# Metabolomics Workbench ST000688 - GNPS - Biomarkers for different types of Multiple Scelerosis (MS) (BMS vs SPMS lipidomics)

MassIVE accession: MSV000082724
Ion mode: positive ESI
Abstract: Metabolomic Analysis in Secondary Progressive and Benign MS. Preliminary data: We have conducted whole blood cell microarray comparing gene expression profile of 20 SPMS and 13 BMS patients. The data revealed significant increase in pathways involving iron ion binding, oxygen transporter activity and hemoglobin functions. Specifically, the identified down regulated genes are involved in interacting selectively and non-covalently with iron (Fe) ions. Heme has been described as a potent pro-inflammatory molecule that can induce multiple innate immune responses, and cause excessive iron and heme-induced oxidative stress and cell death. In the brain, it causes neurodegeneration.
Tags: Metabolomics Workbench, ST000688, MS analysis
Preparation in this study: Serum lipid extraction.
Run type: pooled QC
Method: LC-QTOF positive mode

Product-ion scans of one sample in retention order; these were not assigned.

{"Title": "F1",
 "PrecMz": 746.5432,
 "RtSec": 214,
 "mass": [129.0512, 133.0587, 133.0685, 133.0815, 177.0907, 184.0725, 547.3018, 728.5241, 729.3307, 746.5366],
 "i": [191, 145, 145, 145, 1443, 912, 295, 170, 227, 10000]}

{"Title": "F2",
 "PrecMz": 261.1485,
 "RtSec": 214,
 "mass": [98.9755, 99.9789, 117.9912, 140.0016, 141.0412, 159.0005, 159.0308, 159.9986, 160.0358, 177.0014, 177.0431],
 "i": [10000, 2351, 546, 1784, 1194, 2536, 2853, 1590, 2384, 1003, 1338]}

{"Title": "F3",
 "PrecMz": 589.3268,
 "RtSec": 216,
 "mass": [59.0619, 107.0903, 281.2570, 425.3244, 442.3164, 571.4116, 571.4673, 589.3304],
 "i": [3350, 199, 242, 149, 101, 460, 115, 10000]}

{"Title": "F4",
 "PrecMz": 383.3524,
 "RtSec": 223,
 "mass": [67.0533, 109.1015, 218.9500, 301.1413, 323.2280, 323.2419, 341.2372, 351.3296],
 "i": [318, 1771, 767, 10000, 1399, 699, 718, 729]}

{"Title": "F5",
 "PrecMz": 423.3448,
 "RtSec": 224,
 "mass": [121.0998, 149.0228, 165.0905, 165.1593, 167.1048, 181.0849, 365.3278, 373.3398, 391.3534, 405.3197, 405.3424, 405.3716, 423.3440],
 "i": [67, 99, 156, 156, 105, 109, 232, 235, 80, 163, 408, 443, 10000]}

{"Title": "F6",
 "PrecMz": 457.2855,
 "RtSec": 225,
 "mass": [129.0576, 155.0321, 173.0393, 285.1676, 289.0966, 323.2259, 324.3237, 337.2445, 341.2374, 345.1609, 355.2498, 359.2528, 397.2641, 397.2912, 401.2247, 457.2858],
 "i": [297, 406, 258, 771, 1625, 4676, 353, 2422, 2085, 2166, 835, 495, 585, 2956, 7529, 10000]}

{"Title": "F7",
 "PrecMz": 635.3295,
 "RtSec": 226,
 "mass": [59.0618, 163.1113, 219.1751, 223.0501, 243.1735, 271.2069, 279.1094, 305.0312, 335.1755, 361.0988, 411.0720, 417.1651, 467.1379, 523.1989, 561.2177, 579.2653, 593.3812, 635.3262],
 "i": [102, 469, 627, 120, 168, 413, 277, 87, 228, 434, 202, 169, 859, 1714, 157, 2444, 161, 10000]}

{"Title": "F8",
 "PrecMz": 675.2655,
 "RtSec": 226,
 "mass": [407.1447, 597.3965, 615.3651, 615.4369, 673.0800, 675.2665],
 "i": [830, 225, 57, 114, 60, 10000]}

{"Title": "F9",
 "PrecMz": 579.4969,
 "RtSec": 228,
 "mass": [223.0494, 279.1124, 279.2309, 293.1320, 293.2455, 300.2066, 301.1406, 301.2188, 307.2646, 335.1792, 357.3533, 401.3468, 411.0731, 419.3571, 421.3713, 433.3721, 467.1339, 519.2925, 523.2032, 543.4777, 561.4890, 579.4969],
 "i": [580, 435, 521, 280, 508, 805, 4647, 319, 269, 337, 290, 676, 621, 754, 482, 298, 1977, 349, 1567, 857, 7654, 10000]}

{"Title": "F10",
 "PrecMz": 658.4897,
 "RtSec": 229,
 "mass": [133.0624, 177.0902, 459.2574, 598.4186, 658.4902],
 "i": [98, 3000, 428, 687, 10000]}

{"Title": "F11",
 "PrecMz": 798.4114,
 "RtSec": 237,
 "mass": [149.0217, 167.0319, 184.0728, 279.1582, 391.2850, 739.4801, 780.5519, 795.9658, 798.4130],
 "i": [840, 476, 4356, 302, 3821, 397, 10000, 353, 9975]}

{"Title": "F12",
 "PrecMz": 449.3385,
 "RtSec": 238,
 "mass": [59.0625, 375.3274, 431.3606],
 "i": [10000, 547, 586]}

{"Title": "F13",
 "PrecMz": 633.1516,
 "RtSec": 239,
 "mass": [184.0722, 358.0686, 375.0937, 456.3308, 512.8532, 573.2812, 616.1758, 616.4056, 633.1491],
 "i": [3418, 135, 311, 229, 121, 171, 177, 266, 10000]}

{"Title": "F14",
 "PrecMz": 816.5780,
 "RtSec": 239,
 "mass": [184.0723, 185.0765, 716.4841, 798.5680, 799.6160, 814.0037, 816.5750],
 "i": [1934, 62, 193, 1429, 208, 73, 10000]}

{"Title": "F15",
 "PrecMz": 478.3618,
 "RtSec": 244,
 "mass": [88.0756, 88.1123, 478.3550],
 "i": [1935, 10000, 1765]}

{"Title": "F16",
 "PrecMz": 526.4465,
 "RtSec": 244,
 "mass": [88.0786, 88.1121, 88.1223, 100.1098, 101.0645, 102.1271, 147.0778, 184.0737, 185.0780, 210.1474, 327.2021, 327.2196, 413.2650, 466.2346, 466.8427, 473.4344, 491.4406, 508.3499, 508.4078, 509.2938, 509.3906],
 "i": [1143, 10000, 2524, 609, 306, 308, 369, 2479, 1243, 736, 3397, 1652, 2476, 1315, 1974, 4196, 6752, 2059, 9608, 1374, 6185]}

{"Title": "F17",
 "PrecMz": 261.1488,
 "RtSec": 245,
 "mass": [98.9759, 99.9794, 116.9854, 140.0003, 140.9663, 141.0060, 141.0374, 159.0159, 159.0320, 160.0003, 160.0383, 177.0458, 201.0659, 220.0952, 244.1601],
 "i": [10000, 3562, 1570, 1873, 1723, 3238, 627, 333, 1997, 1335, 1892, 1463, 624, 587, 412]}

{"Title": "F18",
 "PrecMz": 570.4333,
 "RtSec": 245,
 "mass": [133.0641, 177.0904, 371.2073, 489.4677, 517.4681, 570.4366],
 "i": [664, 7671, 1433, 412, 293, 10000]}

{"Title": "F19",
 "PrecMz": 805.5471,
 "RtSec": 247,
 "mass": [413.2672, 414.2704, 415.2733, 805.5536],
 "i": [5664, 9414, 5649, 10000]}

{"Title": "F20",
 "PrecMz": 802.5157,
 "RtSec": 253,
 "mass": [59.0618, 184.0733, 413.2581, 413.2797, 619.4791, 661.5010, 742.5323, 743.4114, 743.4498, 752.5107, 784.5696, 784.5930, 784.6649, 802.5045, 802.5270],
 "i": [563, 2586, 344, 458, 842, 435, 154, 615, 615, 155, 342, 2210, 631, 10000, 5056]}

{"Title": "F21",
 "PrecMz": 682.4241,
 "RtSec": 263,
 "mass": [88.1149, 119.0887, 184.0725, 489.4547, 622.4177, 641.2735, 682.4250],
 "i": [684, 636, 4827, 645, 4177, 737, 10000]}

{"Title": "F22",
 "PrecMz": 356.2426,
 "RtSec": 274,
 "mass": [57.0713, 136.9301, 162.9473, 253.1434, 262.2543, 338.3481, 339.3432, 347.2350, 356.2427],
 "i": [593, 476, 1869, 1620, 2778, 499, 10000, 1897, 5562]}

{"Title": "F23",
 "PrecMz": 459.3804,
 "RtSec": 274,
 "mass": [59.0617, 88.0772, 123.1152, 147.1185, 151.0800, 207.0971, 301.1403, 301.2165, 305.2449, 459.3785],
 "i": [81, 248, 117, 481, 260, 456, 1192, 183, 1180, 10000]}

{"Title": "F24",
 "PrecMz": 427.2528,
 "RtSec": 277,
 "mass": [88.1115, 149.0166, 164.9841, 178.9996, 180.9769, 182.9565, 194.9947, 196.9764, 197.0151, 203.1018, 210.9895, 229.0039, 247.0633, 261.0787, 262.9846, 263.0597, 279.0868, 329.1409, 340.3512, 344.9836, 392.3612, 427.2517],
 "i": [87, 113, 1287, 2524, 839, 166, 1108, 108, 388, 132, 533, 180, 1813, 273, 100, 424, 257, 709, 170, 314, 244, 10000]}

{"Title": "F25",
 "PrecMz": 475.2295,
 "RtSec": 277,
 "mass": [147.0204, 147.1154, 148.0224, 148.1192, 149.0254, 165.0311, 229.0003, 307.0356, 363.1023, 363.1747, 417.1600, 418.1641, 419.1641, 419.2651, 475.2288],
 "i": [828, 313, 367, 348, 399, 361, 308, 303, 1079, 453, 529, 3267, 10000, 333, 4956]}

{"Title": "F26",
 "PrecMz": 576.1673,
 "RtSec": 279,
 "mass": [102.1278, 131.0891, 279.2323, 299.0277, 315.0543, 463.0526, 479.0832, 479.1236, 497.0988, 503.2976, 520.1055, 523.4504, 535.1452, 541.4648, 559.4721, 576.1695],
 "i": [456, 443, 323, 446, 556, 3093, 10000, 423, 790, 434, 9336, 1475, 1193, 1619, 4956, 8799]}

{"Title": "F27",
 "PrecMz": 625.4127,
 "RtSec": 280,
 "mass": [119.0857, 223.0518, 271.2049, 279.1154, 341.3029, 397.0612, 453.1250, 509.1863, 512.1970, 565.2455, 569.2549, 623.3063, 625.4110],
 "i": [1611, 850, 579, 1084, 511, 480, 1165, 4392, 471, 10000, 817, 328, 4805]}

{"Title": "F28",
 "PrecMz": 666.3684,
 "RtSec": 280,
 "mass": [453.1219, 509.1848, 565.2479, 621.3106, 666.3696],
 "i": [320, 1064, 903, 9624, 10000]}

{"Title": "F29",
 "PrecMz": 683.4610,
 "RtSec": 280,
 "mass": [336.1815, 454.1263, 455.1274, 510.1888, 511.1901, 566.2523, 567.2548, 621.3076, 622.3124, 623.3173, 643.2928],
 "i": [327, 368, 363, 1410, 2288, 834, 1761, 372, 1798, 10000, 1152]}

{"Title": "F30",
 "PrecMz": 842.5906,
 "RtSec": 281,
 "mass": [184.0731, 185.0775, 406.1613, 624.3174, 722.2733, 742.5145, 806.5532, 806.5757, 824.5811, 842.5898],
 "i": [2114, 90, 84, 197, 168, 68, 71, 106, 2010, 10000]}

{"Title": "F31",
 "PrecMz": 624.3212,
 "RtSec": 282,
 "mass": [223.0515, 224.0550, 225.0564, 272.2089, 273.2120, 279.1142, 280.1176, 281.1204, 336.1792, 337.1833, 338.1859, 435.1601, 436.1621, 454.1254, 455.1281, 456.1317, 510.1871, 511.1915, 512.1939, 567.2543, 568.2582, 624.3204],
 "i": [143, 182, 129, 147, 129, 122, 179, 155, 174, 167, 145, 163, 158, 112, 305, 298, 185, 840, 1464, 364, 1193, 10000]}

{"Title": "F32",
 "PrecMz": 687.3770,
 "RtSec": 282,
 "mass": [627.3194, 645.3290, 646.3013, 687.3763],
 "i": [10000, 6978, 3630, 709]}

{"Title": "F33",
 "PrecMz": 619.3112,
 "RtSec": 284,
 "mass": [147.1151, 193.0401, 223.0521, 271.2070, 279.1190, 321.2232, 335.1792, 339.2560, 377.0908, 397.0642, 431.1317, 431.1499, 433.1531, 453.1202, 509.1868, 565.2450, 565.2729, 583.5502],
 "i": [1107, 1087, 6665, 1395, 1306, 350, 3043, 5460, 380, 1168, 406, 2029, 678, 4645, 10000, 3331, 1394, 1417]}

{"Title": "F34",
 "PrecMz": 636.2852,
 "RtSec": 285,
 "mass": [219.1705, 241.1933, 335.1773, 453.1286, 509.1880, 565.2468, 619.3019, 621.3132],
 "i": [360, 680, 1781, 828, 2854, 5552, 3267, 10000]}

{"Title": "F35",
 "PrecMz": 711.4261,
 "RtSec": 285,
 "mass": [88.0778, 88.1133, 89.0793, 89.1165, 90.0931, 184.0724, 355.0719, 509.1887, 510.1897, 511.1937, 566.2405, 568.2552, 621.3085, 622.3138, 623.3238, 624.3179, 640.2846, 640.7977, 645.3044, 694.4073, 709.0905, 711.4248],
 "i": [169, 1892, 72, 740, 91, 237, 62, 79, 87, 133, 66, 85, 165, 463, 211, 101, 93, 112, 173, 164, 117, 10000]}

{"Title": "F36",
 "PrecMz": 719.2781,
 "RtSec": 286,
 "mass": [184.0733, 185.0751, 325.0926, 367.0970, 385.1091, 391.1383, 403.1208, 621.2153, 621.3136, 659.2571, 677.2718, 701.5681, 719.2795],
 "i": [1362, 54, 89, 70, 70, 54, 57, 66, 83, 196, 147, 134, 10000]}

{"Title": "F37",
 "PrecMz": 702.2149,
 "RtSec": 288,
 "mass": [149.0438, 184.0728, 207.0325, 223.0634, 266.9993, 281.0509, 285.0077, 297.0826, 299.0633, 315.0919, 341.0180, 355.0704, 359.0310, 371.1016, 429.0891, 445.1197, 519.1373, 643.2930, 644.2970, 667.1757, 685.1925, 702.2135],
 "i": [198, 264, 310, 1500, 951, 1501, 432, 1006, 467, 290, 2578, 6489, 605, 5835, 4309, 3955, 375, 1677, 5327, 1101, 218, 10000]}

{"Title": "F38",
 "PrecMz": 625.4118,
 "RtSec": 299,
 "mass": [59.0722, 105.0690, 119.0844, 185.0953, 265.1130, 267.2059, 503.3240, 509.1922, 519.3264, 565.2468, 565.3441, 607.5065, 625.4112],
 "i": [60, 1613, 111, 71, 169, 85, 233, 117, 59, 640, 247, 288, 10000]}

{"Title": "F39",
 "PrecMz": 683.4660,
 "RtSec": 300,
 "mass": [59.0623, 264.2669, 265.2698, 336.1855, 455.1311, 500.4386, 510.1907, 510.2046, 511.1910, 545.2823, 566.2507, 567.2490, 567.2714, 601.4857, 622.3103, 623.3170, 623.4358, 623.4669, 624.4410, 643.2930, 683.4636],
 "i": [576, 243, 103, 191, 116, 253, 230, 123, 378, 222, 468, 781, 162, 100, 564, 3062, 305, 226, 305, 999, 10000]}

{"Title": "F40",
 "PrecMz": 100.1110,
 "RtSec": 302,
 "mass": [55.0562, 83.0867, 100.1129],
 "i": [10000, 4617, 2922]}

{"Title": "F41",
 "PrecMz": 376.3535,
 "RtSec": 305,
 "mass": [88.1124, 256.9631, 274.9750, 292.9428, 316.9086, 317.0255, 341.2688, 376.3542],
 "i": [355, 3750, 1238, 353, 490, 123, 127, 10000]}

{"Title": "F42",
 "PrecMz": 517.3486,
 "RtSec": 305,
 "mass": [378.2455, 431.3126, 457.3253, 467.3423, 485.3657, 499.3745, 517.3503],
 "i": [242, 1571, 622, 180, 275, 1193, 10000]}

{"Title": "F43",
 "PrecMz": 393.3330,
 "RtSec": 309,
 "mass": [71.0570, 121.0279, 149.0230, 150.0259, 151.0284, 151.0399, 167.0331, 168.0349, 169.0388, 184.0730, 263.1602, 280.1605, 281.1552, 281.1725, 351.3214, 358.2769, 393.3322],
 "i": [145, 253, 4690, 4087, 2177, 343, 800, 765, 298, 306, 372, 384, 385, 192, 323, 435, 10000]}

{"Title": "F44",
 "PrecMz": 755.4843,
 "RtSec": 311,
 "mass": [184.0720, 514.4572, 638.4503, 697.5238, 755.4841],
 "i": [295, 1589, 2859, 6035, 10000]}

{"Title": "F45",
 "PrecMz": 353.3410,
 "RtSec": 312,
 "mass": [69.0713, 74.1017, 86.0986, 177.1601, 285.2807],
 "i": [10000, 1606, 742, 1419, 5849]}

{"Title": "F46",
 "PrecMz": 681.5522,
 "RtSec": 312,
 "mass": [468.4740, 474.4676, 492.4744, 498.4845, 509.1848, 565.2446, 621.3085, 622.4779, 681.5519],
 "i": [225, 108, 110, 1851, 183, 111, 661, 3604, 10000]}

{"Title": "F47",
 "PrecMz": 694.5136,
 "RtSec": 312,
 "mass": [236.2397, 280.2611, 346.0159, 419.2438, 448.7788, 449.2832, 474.4663, 475.4680, 492.4750, 493.4717, 493.4912, 498.4745, 579.5327, 622.4737, 628.3896, 635.4442, 654.4153, 655.4161, 664.9786, 665.4787, 692.2635, 694.5161],
 "i": [94, 188, 101, 91, 171, 130, 955, 365, 1017, 88, 129, 269, 395, 184, 102, 86, 410, 235, 824, 462, 197, 10000]}

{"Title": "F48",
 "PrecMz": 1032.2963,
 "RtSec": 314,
 "mass": [86.0992, 184.0809, 638.4468, 694.5258, 695.0173, 695.5187, 697.5306, 786.5544, 856.5735, 972.4626, 1032.2903],
 "i": [80, 59, 110, 715, 1013, 457, 286, 365, 1555, 473, 10000]}

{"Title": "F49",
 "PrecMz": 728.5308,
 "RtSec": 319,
 "mass": [184.0723, 500.4836, 540.4747, 545.4806, 664.4669, 669.4615, 723.5303, 726.1703, 728.5219],
 "i": [2759, 111, 1296, 184, 801, 291, 101, 110, 10000]}

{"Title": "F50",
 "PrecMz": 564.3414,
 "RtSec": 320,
 "mass": [203.1415, 219.1742, 260.1649, 282.0402, 346.1767, 564.3444],
 "i": [629, 8921, 3589, 715, 4451, 10000]}

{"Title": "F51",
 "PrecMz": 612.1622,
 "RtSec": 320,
 "mass": [159.0791, 207.0324, 215.1476, 219.1739, 223.0618, 265.0146, 266.9953, 281.0518, 297.0807, 299.0643, 355.0710, 371.1062, 373.0762, 539.2608, 595.1346, 595.1573, 595.3193, 595.3380, 612.1661],
 "i": [401, 1187, 311, 314, 4580, 345, 519, 6826, 8535, 4385, 10000, 817, 921, 984, 2050, 517, 3750, 517, 9648]}

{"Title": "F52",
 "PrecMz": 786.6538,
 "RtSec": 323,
 "mass": [86.0964, 184.0724, 185.0730, 186.0782, 198.0882, 219.1740, 350.1727, 568.3395, 715.5825, 723.5452, 724.5524, 725.5599, 727.4387, 728.5182, 756.5039, 768.5734, 768.5881, 784.0695, 784.1019, 784.1214, 786.6476],
 "i": [922, 2373, 168, 71, 402, 268, 961, 806, 468, 192, 77, 153, 77, 103, 78, 498, 115, 106, 80, 332, 10000]}

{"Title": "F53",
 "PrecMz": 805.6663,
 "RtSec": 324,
 "mass": [104.1070, 184.0713, 540.4742, 622.4938, 664.4698, 664.4989, 723.5421, 787.5900, 805.6641],
 "i": [389, 741, 1293, 684, 2675, 342, 10000, 372, 3840]}

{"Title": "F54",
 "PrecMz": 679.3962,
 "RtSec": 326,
 "mass": [59.0623, 184.0732, 185.0762, 186.0777, 621.3483, 679.4003],
 "i": [849, 10000, 2323, 626, 312, 5450]}

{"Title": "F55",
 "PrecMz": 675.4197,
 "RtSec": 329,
 "mass": [184.0724, 675.4257],
 "i": [10000, 5783]}

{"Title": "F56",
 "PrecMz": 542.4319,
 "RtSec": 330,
 "mass": [114.0666, 165.0905, 225.0076, 235.0238, 241.0027, 243.0157, 253.0373, 271.0507, 429.3732, 495.2981, 507.3350, 507.4654, 525.3387, 542.4326],
 "i": [4084, 306, 621, 300, 226, 358, 343, 240, 296, 224, 1986, 303, 141, 10000]}

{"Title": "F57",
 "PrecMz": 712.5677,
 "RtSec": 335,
 "mass": [528.4739, 529.4785, 652.4671, 653.4719],
 "i": [1071, 6546, 1146, 10000]}

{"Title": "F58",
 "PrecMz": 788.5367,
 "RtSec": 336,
 "mass": [146.9816, 184.0725, 445.2210, 503.2808, 583.4733, 605.4534, 669.4373, 729.4483, 730.5424, 770.5991, 777.5182, 785.9863, 786.0516],
 "i": [619, 8524, 628, 445, 950, 7466, 899, 10000, 1878, 2135, 691, 556, 417]}

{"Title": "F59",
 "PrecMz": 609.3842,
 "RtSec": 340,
 "mass": [59.0610, 59.0706, 59.0853, 133.0858, 184.0737, 283.1751, 507.3291, 609.3837],
 "i": [1316, 170, 58, 131, 198, 254, 128, 10000]}

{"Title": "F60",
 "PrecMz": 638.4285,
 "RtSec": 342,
 "mass": [223.0525, 271.2067, 279.1090, 335.1746, 397.0628, 453.1204, 509.1850, 565.2492, 621.3116],
 "i": [575, 340, 306, 427, 455, 911, 3103, 2407, 10000]}

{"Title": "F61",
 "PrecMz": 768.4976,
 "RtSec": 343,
 "mass": [162.9555, 184.0724, 585.4315, 627.5290, 709.4217, 709.5254, 765.9985, 766.1302, 768.4931],
 "i": [249, 1505, 180, 80, 2532, 85, 77, 107, 10000]}

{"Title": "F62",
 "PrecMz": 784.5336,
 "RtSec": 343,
 "mass": [184.0721, 185.0755, 186.0762, 219.1737, 601.4777, 625.5165, 725.4784, 728.4825],
 "i": [6268, 695, 380, 10000, 1825, 467, 2243, 467]}

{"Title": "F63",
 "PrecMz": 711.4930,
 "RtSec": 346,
 "mass": [146.9829, 528.4760, 652.4689],
 "i": [308, 6860, 10000]}
